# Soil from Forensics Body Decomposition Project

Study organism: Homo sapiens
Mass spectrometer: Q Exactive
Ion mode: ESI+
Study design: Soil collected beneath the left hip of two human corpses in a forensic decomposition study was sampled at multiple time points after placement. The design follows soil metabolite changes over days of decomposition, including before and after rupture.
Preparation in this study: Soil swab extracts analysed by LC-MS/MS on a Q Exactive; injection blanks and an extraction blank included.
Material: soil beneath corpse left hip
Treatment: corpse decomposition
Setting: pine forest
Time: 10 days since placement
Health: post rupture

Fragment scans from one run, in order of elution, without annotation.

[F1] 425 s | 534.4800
534.4879 931
503.1156 65
415.0363 182
359.0343 103
344.9770 172
299.0612 999
283.0308 27
281.0540 78
239.0985 83
225.0450 26
223.0665 27
206.1926 83
200.2399 104
168.0648 29
167.0553 313
149.0467 80
101.0721 37
91.0580 124

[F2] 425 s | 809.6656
809.6656 999
200.2397 5

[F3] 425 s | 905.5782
905.5796 999
716.4384 7
433.3069 7
419.8692 7
332.3371 7
312.1637 8
309.8661 8
238.0277 8
200.2389 14

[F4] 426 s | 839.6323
839.6393 999
822.6324 14
821.6412 17
777.9957 10
699.9604 10
510.1174 7
509.3542 13
329.2459 12
200.2393 11
163.0282 6
91.9275 20
91.9225 10

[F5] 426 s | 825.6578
825.6552 999
505.3981 15
342.2062 14
304.1739 14
200.2393 17
149.0251 14
91.9262 60

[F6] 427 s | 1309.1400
668.5736 11
667.5714 203
666.5715 715
666.4669 25
665.5690 999

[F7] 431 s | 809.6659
809.6660 999
809.4603 25

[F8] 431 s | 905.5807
905.5799 999
869.7278 8
764.0328 8
608.8770 7
404.4761 7
329.2450 8
242.2868 9
227.0265 7
200.2389 11
91.9241 9
91.0106 6

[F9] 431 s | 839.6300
839.6386 999
822.6307 12
821.6418 14
677.5397 8
634.7889 7
311.9265 7
291.0528 7
200.2397 25

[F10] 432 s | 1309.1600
1112.9160 11
667.5714 198
666.5718 716
666.4675 24
665.5691 999
665.4061 26

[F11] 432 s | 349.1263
349.1268 999
305.2722 15
304.2663 27
246.9473 7
238.2703 7
199.0502 10
179.0930 9
174.0742 7
173.0685 164
151.0986 81
146.0844 6
133.0874 15
130.1600 7
89.0611 64
85.1172 7
85.1021 17

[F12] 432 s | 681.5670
681.5642 999
496.2771 19
495.2729 19
437.4941 15
429.2903 33
200.2402 61
150.0078 15
130.1600 24
91.9248 15

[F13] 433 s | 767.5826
767.5820 999
307.9398 15
292.2284 12
292.1956 12
232.9986 14
229.0048 103
214.9874 22
213.0072 20
200.2400 48
130.1601 13
95.0872 10
90.9779 14

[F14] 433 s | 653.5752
653.5724 999
527.8022 18
407.3040 19
271.3195 21
270.3145 136
237.2252 17
200.2400 61
187.0282 30
186.0329 70
185.0296 807
172.9987 15
172.0154 31
171.0139 563
169.0346 189
167.0190 134
155.0193 106
153.0054 77
130.1600 20

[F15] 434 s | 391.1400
391.1363 179
364.1516 36
363.1422 197
347.1170 64
346.1353 251
345.1320 999
345.0917 42
345.0724 28
332.1239 26
331.1159 155
323.1563 31
200.2376 102
199.0489 14
187.0857 14
173.0709 25
167.0337 46
150.0284 33
149.0234 381

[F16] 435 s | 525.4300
525.4267 999
510.3954 68
509.4006 189
508.4179 472
507.4162 865
481.3833 37
439.3167 79
382.3392 22
327.2043 28
271.1291 124
251.2582 29
250.2525 88
177.1143 53
171.0139 127
142.9394 28
133.0859 108
89.0602 169
85.1025 53

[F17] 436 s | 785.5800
785.5743 999
669.8243 13
574.0903 12
493.9660 13
247.0136 13
230.0043 16
229.0050 86
215.9889 13
213.0092 18
200.2394 23
131.0040 12
91.9263 18
90.9782 11

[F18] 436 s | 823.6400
823.6445 999
725.8091 19
641.9006 17
391.2591 16
361.7992 17
300.0463 18
200.2391 17

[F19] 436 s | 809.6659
809.6653 999

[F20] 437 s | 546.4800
546.4852 999
343.2279 16
270.3188 19
201.2404 88
200.2371 234
130.1605 15
90.9778 6

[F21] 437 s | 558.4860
558.4852 999
539.5324 16
130.1601 14

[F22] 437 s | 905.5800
905.5800 999
876.6996 7
869.7383 8
718.8630 6
673.8740 7
499.6764 7
329.2458 7
200.2390 12
131.0304 5
91.9298 5
91.9241 8

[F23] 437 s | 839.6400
839.6387 999
822.6433 11
821.6421 13
588.6038 8
568.1063 8
509.3492 12
409.4576 7
200.2392 16
156.8011 7
152.0277 7

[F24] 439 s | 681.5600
681.5630 999
614.4601 12
613.4626 15
543.4125 11
451.2750 12
429.2870 21
203.0107 12
200.2405 75
164.8398 10
149.1354 10
130.1598 22
91.9258 11

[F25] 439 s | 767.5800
767.5814 999
543.7001 10
432.3683 9
361.1539 8
329.2458 11
248.9948 8
247.0151 19
232.9985 11
229.0017 82
214.9885 39
213.0088 12
200.2400 52
197.0137 8
173.1172 9
158.9654 8
130.1603 12
101.0677 7

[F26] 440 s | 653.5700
653.5719 999
419.3059 15
407.3056 23
272.0415 16
271.3187 107
270.3153 368
200.2399 89
193.0725 21
186.0300 92
185.0295 772
172.0162 52
171.0138 492
169.0347 208
167.0190 105
155.0191 97
153.0053 59
151.0257 20
130.1603 23

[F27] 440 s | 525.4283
525.4264 999
510.3974 92
509.4051 167
508.4180 464
507.4157 874
496.8375 17
481.3750 16
440.3235 22
439.3176 67
382.3398 38
272.1349 21
271.1286 115
250.2534 65
177.1143 42
171.0138 107
133.0858 101
89.0602 180
85.1023 40

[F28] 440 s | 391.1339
391.1367 171
364.1465 39
363.1429 157
347.1170 86
346.1350 230
345.1318 999
345.0721 26
332.1191 40
331.1158 160
323.1550 20
200.2370 154
173.0716 25
167.0361 33
150.0289 20
149.0232 255

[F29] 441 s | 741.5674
741.5682 999
725.5679 23
328.9410 18
326.7159 17
315.3434 16
300.3669 15
270.3193 27
262.3106 15
225.0449 20
201.8759 18
200.2406 66
94.1199 18
94.0212 16
91.9266 15

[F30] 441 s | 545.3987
270.3153 42
201.2406 171
200.2371 999
116.1433 17
